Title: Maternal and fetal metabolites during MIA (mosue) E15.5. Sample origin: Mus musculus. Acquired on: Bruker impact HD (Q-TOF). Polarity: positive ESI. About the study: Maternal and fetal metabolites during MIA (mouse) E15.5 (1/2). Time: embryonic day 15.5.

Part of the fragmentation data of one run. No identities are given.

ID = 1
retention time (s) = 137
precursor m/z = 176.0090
Ion m/z|Height
98.9754|70
107.0005|122
113.0885|59
116.0078|261
117.0050|227
125.0096|387
132.0866|68
135.0026|59
139.1085|54
146.0075|1000
147.0072|293
155.0145|77
160.0748|68
170.9684|56
$$$$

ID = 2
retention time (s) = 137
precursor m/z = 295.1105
Ion m/z|Height
102.0359|178
114.0568|150
120.0795|269
137.0449|213
158.9969|105
166.0859|329
167.0921|112
192.1014|140
211.0146|108
212.9661|112
234.9965|168
236.9882|129
266.0316|108
295.1149|1000
$$$$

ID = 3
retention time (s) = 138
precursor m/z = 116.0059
Ion m/z|Height
74.9313|64
86.9580|109
106.9996|103
113.0203|94
116.0072|1000
$$$$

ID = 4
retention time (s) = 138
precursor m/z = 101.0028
Ion m/z|Height
79.0193|95
88.0235|602
95.0112|136
97.0301|424
101.0034|1000
$$$$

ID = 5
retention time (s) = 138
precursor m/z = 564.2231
Ion m/z|Height
127.0862|96
133.1026|233
144.0102|117
162.0205|500
203.0138|94
216.1355|88
219.0782|92
227.1001|98
235.1208|83
243.1215|98
314.1448|103
435.1595|88
562.0569|103
564.2262|1000
$$$$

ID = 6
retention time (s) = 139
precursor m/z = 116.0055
Ion m/z|Height
115.0432|120
115.0735|115
116.0044|1000
116.0714|558
$$$$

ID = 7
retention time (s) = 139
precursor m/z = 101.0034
Ion m/z|Height
79.0166|126
86.0030|78
87.9956|56
88.0236|604
89.0335|96
92.9088|35
95.0104|225
97.0283|594
98.0113|64
101.0038|1000
$$$$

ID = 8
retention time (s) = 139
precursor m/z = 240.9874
Ion m/z|Height
84.9585|117
114.0349|96
144.0677|107
160.0407|95
161.0898|157
162.9739|191
163.1055|112
172.0910|163
180.9835|1000
181.9906|114
198.0657|198
198.9954|515
216.0767|208
240.9838|227
$$$$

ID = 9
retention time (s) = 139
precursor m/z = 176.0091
Ion m/z|Height
95.0117|50
98.0598|42
106.9986|50
116.0039|231
116.0702|53
125.0101|121
136.9265|69
137.0080|72
137.1397|58
137.9988|47
146.0079|1000
146.9794|54
147.0045|139
154.9879|83
$$$$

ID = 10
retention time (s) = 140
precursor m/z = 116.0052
Ion m/z|Height
74.9374|82
74.9746|82
87.9419|52
98.0566|79
107.0033|237
108.9894|64
109.9981|140
116.0054|1000
$$$$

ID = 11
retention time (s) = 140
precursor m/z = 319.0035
Ion m/z|Height
161.0927|158
162.9748|548
178.9984|192
180.9826|627
197.0086|182
198.9983|990
215.0256|390
220.1272|137
240.9865|1000
241.9891|144
258.9909|247
275.0276|575
283.1688|154
300.9965|137
$$$$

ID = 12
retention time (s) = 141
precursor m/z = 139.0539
Ion m/z|Height
79.0219|1000
79.1118|100
92.0562|63
97.9954|83
98.9796|63
109.9840|83
116.0056|385
116.9703|53
117.0120|126
125.0110|631
126.0045|60
128.0133|76
$$$$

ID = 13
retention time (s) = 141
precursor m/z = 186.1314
Ion m/z|Height
75.0274|101
79.0224|109
107.0882|130
125.9835|139
127.0910|198
139.0046|122
145.1076|403
145.9891|269
149.0161|113
155.0486|143
163.1144|1000
169.0612|113
181.1199|113
186.1336|374
$$$$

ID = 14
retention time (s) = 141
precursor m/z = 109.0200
Ion m/z|Height
87.0058|176
95.0087|119
96.0090|1000
98.0194|150
99.0043|104
100.0206|109
105.0160|150
105.1092|135
105.8910|88
105.9967|155
106.9327|83
107.0225|171
109.0192|130
$$$$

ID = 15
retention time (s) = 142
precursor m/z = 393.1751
Ion m/z|Height
137.0465|1000
179.0023|71
215.0170|122
230.0758|83
239.0029|50
243.1136|51
275.0284|78
317.0157|112
361.1444|122
375.2558|58
389.1345|55
389.3906|70
391.6690|51
393.1770|902
$$$$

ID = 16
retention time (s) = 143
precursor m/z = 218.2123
Ion m/z|Height
115.0442|103
139.1281|103
140.0180|129
152.9654|103
159.0064|112
161.0930|126
168.0341|89
179.0555|109
180.0723|89
188.1100|64
196.9573|73
201.1465|61
211.0289|70
218.2134|1000
$$$$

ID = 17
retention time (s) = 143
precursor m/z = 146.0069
Ion m/z|Height
107.0042|174
114.9857|124
116.0049|390
122.0214|70
123.9906|247
125.0095|371
125.1294|50
126.0071|224
133.9995|162
137.0000|131
142.0352|131
144.0310|120
146.0081|1000
$$$$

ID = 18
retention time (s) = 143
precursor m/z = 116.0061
Ion m/z|Height
107.0000|206
108.0237|227
116.0063|1000
$$$$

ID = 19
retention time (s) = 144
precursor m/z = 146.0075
Ion m/z|Height
95.0081|80
101.0568|80
106.9980|120
116.0059|590
117.0022|90
118.0623|83
122.0179|167
123.9935|263
125.0114|157
127.0390|77
128.0575|97
141.0143|190
142.9956|100
146.0081|1000
$$$$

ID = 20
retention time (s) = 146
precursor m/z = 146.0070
Ion m/z|Height
76.0263|109
79.0214|65
104.0467|55
114.9842|119
115.9369|80
116.0060|1000
116.9081|109
122.0187|249
123.0235|159
125.0105|139
134.9746|109
136.9982|184
143.0168|284
146.0080|602
$$$$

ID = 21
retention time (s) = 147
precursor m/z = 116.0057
Ion m/z|Height
93.0357|155
95.0096|131
107.0016|137
111.9934|101
116.0065|1000
$$$$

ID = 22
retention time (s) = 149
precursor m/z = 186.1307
Ion m/z|Height
75.0279|148
116.0538|81
117.0745|90
119.0167|90
139.1127|116
145.1050|169
146.1037|81
162.1047|113
163.0030|90
163.1151|1000
164.1065|81
175.0686|102
181.1256|131
186.1306|392
$$$$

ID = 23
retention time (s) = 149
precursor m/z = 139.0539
Ion m/z|Height
79.0218|947
97.9966|128
98.0601|78
98.9777|117
115.9859|132
116.0066|982
117.0385|103
118.0014|89
119.0117|85
122.0589|78
125.0103|1000
128.0206|114
137.0345|153
139.0542|78
$$$$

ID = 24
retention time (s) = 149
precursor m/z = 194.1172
Ion m/z|Height
79.0236|88
98.0636|96
135.0448|267
136.9317|112
145.0417|112
149.0250|88
166.9997|76
168.9624|92
170.0579|127
172.9739|84
174.8968|96
176.9355|76
183.0635|100
194.1193|1000
$$$$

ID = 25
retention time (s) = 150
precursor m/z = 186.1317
Ion m/z|Height
74.9970|168
83.0790|92
93.0365|172
115.0584|97
128.0207|126
145.9756|143
163.1138|1000
166.9968|156
169.9790|156
171.0828|118
174.0611|147
181.1254|605
182.1345|147
186.1321|710
$$$$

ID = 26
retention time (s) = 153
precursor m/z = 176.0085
Ion m/z|Height
91.0498|92
106.9932|114
116.0072|109
123.0799|67
125.0130|421
137.0014|78
146.0068|1000
146.9957|56
150.0132|61
153.0452|61
153.9595|86
158.0599|50
163.1129|31
$$$$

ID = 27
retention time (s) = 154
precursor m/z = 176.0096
Ion m/z|Height
79.0427|65
116.0052|177
117.0047|61
117.9321|45
119.0463|90
125.0098|181
138.0012|69
143.0218|58
146.0067|1000
147.0087|236
148.0083|76
155.0113|247
157.1210|69
164.0297|40
$$$$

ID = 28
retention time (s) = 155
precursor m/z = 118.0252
Ion m/z|Height
91.0464|446
104.0113|464
116.0060|1000
$$$$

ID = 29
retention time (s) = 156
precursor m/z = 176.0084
Ion m/z|Height
104.0155|107
115.0965|74
116.0070|269
117.9988|91
118.0762|53
119.0955|86
125.0132|262
129.0671|32
137.0000|84
146.0070|1000
147.0047|183
164.0401|72
164.0862|114
167.0255|44
$$$$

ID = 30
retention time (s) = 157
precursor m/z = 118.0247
Ion m/z|Height
97.9945|447
116.0073|1000
116.0686|341
118.0269|306
$$$$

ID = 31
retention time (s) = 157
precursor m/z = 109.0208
Ion m/z|Height
86.0038|982
87.0056|600
90.9486|345
95.0112|1000
96.0099|873
105.0125|545
105.1196|200
105.1392|273
$$$$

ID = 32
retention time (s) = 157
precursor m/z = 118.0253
Ion m/z|Height
79.0215|150
89.0623|124
105.9989|268
116.0077|1000
$$$$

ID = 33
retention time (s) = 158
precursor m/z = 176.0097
Ion m/z|Height
107.0014|119
116.0059|211
117.0028|43
120.0528|39
125.0105|102
131.0001|37
134.0015|21
137.0090|43
137.1480|44
145.9377|52
146.0083|1000
147.0058|75
156.0097|33
170.9998|33
$$$$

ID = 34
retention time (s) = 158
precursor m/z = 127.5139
Ion m/z|Height
95.0095|208
101.0217|108
103.9716|80
115.0051|66
116.0067|681
116.9730|80
117.0058|768
121.9683|66
123.9898|38
124.9886|97
125.0118|1000
126.0082|108
$$$$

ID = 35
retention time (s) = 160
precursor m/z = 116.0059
Ion m/z|Height
98.0174|88
104.9977|78
106.9996|86
107.1215|78
116.0063|1000
$$$$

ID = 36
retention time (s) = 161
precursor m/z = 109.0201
Ion m/z|Height
86.0042|233
87.0039|1000
95.0078|256
96.0097|535
97.0034|326
105.0154|333
109.0189|140
$$$$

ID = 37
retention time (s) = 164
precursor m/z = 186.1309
Ion m/z|Height
84.0827|50
84.9606|65
89.0413|45
108.0416|45
118.0746|48
127.0940|129
145.1004|55
149.0207|70
163.1142|1000
164.1198|83
181.1258|371
182.1360|61
183.0522|55
186.1321|691
$$$$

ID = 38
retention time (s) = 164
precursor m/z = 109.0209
Ion m/z|Height
78.9961|163
80.0264|186
86.0083|271
87.0054|644
95.0094|1000
96.0085|604
97.0146|318
107.0188|248
109.0191|542
$$$$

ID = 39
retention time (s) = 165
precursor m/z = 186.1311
Ion m/z|Height
75.0273|54
88.9897|32
93.0366|53
114.9711|46
127.0918|143
145.1062|68
162.0748|32
163.1147|1000
164.0386|35
164.1156|146
165.1079|41
181.1247|427
182.1284|40
186.1309|673
$$$$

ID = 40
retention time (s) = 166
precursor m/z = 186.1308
Ion m/z|Height
75.0272|95
85.1045|65
99.0618|90
107.0882|50
108.0571|56
121.0656|62
127.0927|63
145.0853|78
145.1060|186
163.1152|1000
164.1204|90
181.1261|330
182.1276|104
186.1317|320
$$$$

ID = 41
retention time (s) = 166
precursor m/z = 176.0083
Ion m/z|Height
97.0056|31
116.0051|318
119.0501|41
125.0110|110
125.1297|30
137.0044|230
146.0086|1000
146.1111|31
147.0057|191
165.0434|35
$$$$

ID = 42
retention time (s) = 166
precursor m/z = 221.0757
Ion m/z|Height
84.9600|56
105.0673|47
133.0687|41
158.0536|94
162.9742|39
165.0431|63
173.0009|69
177.0508|136
178.1246|49
188.1164|42
196.9556|69
202.1209|41
205.9839|47
221.0733|1000
$$$$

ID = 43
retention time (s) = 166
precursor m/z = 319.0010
Ion m/z|Height
146.0076|74
146.0649|74
160.0430|77
162.9740|475
165.0486|104
180.9836|1000
182.9795|119
198.9968|344
200.0052|121
239.1072|124
240.9883|342
259.0007|302
278.9249|87
309.1378|92
$$$$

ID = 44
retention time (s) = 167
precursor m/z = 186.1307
Ion m/z|Height
79.0214|62
127.0922|114
135.0806|65
140.9887|55
145.1053|174
158.0296|60
163.1143|1000
163.9402|70
164.1171|99
165.0507|55
168.0660|60
181.1251|649
181.9485|78
186.1302|562
$$$$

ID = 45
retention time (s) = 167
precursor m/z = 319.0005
Ion m/z|Height
87.0569|134
114.0604|130
162.9750|167
167.0027|120
180.9850|1000
191.0646|207
198.0854|130
198.9989|453
240.9893|938
241.9883|196
243.3091|112
258.9969|261
272.1559|163
283.2010|207
$$$$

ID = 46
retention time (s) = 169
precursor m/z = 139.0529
Ion m/z|Height
79.0222|504
80.0247|217
93.0685|94
95.0114|60
106.9879|97
107.0040|219
107.9967|94
116.0056|1000
116.9705|77
118.0559|80
125.0119|712
126.0083|114
127.0300|77
127.0518|97
$$$$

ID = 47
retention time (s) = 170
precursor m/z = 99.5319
Ion m/z|Height
77.9978|329
86.0057|263
88.0229|500
95.0102|1000
96.0090|421
$$$$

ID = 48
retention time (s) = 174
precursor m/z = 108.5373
Ion m/z|Height
76.9999|849
87.0061|818
96.0118|1000
99.0017|818
$$$$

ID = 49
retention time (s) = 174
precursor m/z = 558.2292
Ion m/z|Height
86.0959|194
120.0855|117
199.1101|109
203.1440|158
211.0092|134
219.1743|1000
254.0681|93
340.0637|158
379.1547|87
429.9676|90
488.4828|87
528.4946|161
539.8337|150
558.2276|850
$$$$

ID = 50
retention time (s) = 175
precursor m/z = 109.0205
Ion m/z|Height
78.0028|485
86.0079|313
87.0058|1000
95.0090|567
96.0099|933
98.0128|313
99.0129|112
107.0177|194
109.0212|612
$$$$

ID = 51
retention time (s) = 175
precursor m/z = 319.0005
Ion m/z|Height
84.9592|143
137.0487|184
180.9843|1000
198.9949|623
203.1490|184
215.0186|213
221.0555|152
240.9889|779
259.0016|422
275.0267|197
277.1427|160
299.1654|160
300.2076|184
301.2195|148
$$$$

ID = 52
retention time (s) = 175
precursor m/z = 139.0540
Ion m/z|Height
79.0209|723
81.0219|65
95.0114|75
95.9749|37
115.0239|51
116.0065|364
116.9847|31
117.0045|47
117.0686|45
118.0016|47
125.0107|1000
126.0075|67
$$$$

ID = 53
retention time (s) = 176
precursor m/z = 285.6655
Ion m/z|Height
176.0996|198
183.1031|184
190.0977|292
197.1167|198
215.1224|613
224.1216|1000
233.1308|495
234.1329|179
242.1323|311
263.1519|368
272.1542|552
274.1559|373
277.1068|231
281.1427|198
$$$$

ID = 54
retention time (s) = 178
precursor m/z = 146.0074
Ion m/z|Height
97.9964|82
104.0557|89
113.0641|57
115.0568|73
116.0030|68
117.0047|59
122.0177|73
123.0199|57
123.9927|68
125.0094|64
130.0094|61
133.0594|130
137.0026|75
146.0085|1000
$$$$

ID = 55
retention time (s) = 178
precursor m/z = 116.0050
Ion m/z|Height
74.9375|93
105.0026|105
107.0001|89
107.9942|99
112.9557|108
116.0056|1000
$$$$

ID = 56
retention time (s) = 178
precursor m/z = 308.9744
Ion m/z|Height
121.0907|159
152.9472|189
170.9551|307
177.0346|151
188.9647|428
190.9648|170
232.9544|261
248.9667|1000
250.9644|447
266.9780|155
274.0879|299
285.0659|231
292.1028|242
307.1948|174
$$$$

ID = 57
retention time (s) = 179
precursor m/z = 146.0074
Ion m/z|Height
85.0529|73
116.0064|131
121.9665|87
123.9662|48
123.9898|192
124.9912|67
125.0114|249
135.0014|51
137.0009|71
137.1262|63
137.1592|59
142.9862|48
144.0264|55
146.0073|1000
$$$$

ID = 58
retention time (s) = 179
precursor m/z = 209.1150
Ion m/z|Height
96.0851|155
125.9802|117
143.9933|188
153.8911|99
156.0716|94
166.9213|108
166.9885|89
182.0629|122
191.0099|113
202.9824|117
203.0617|150
204.0312|141
204.9332|113
209.1137|1000
$$$$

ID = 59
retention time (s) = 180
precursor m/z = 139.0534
Ion m/z|Height
79.0220|1000
96.0083|89
97.9961|63
110.0093|70
115.0246|72
116.0049|563
116.9632|68
117.8868|77
121.9610|80
124.9573|65
125.0114|761
126.0111|114
129.0283|80
136.0236|77
$$$$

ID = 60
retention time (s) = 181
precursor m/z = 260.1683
Ion m/z|Height
76.0213|91
154.9597|83
156.1754|137
157.1804|67
165.1587|62
180.1917|109
180.8881|111
180.9677|65
215.1616|62
215.9818|62
229.0926|67
231.0941|67
243.1265|91
260.1665|1000
$$$$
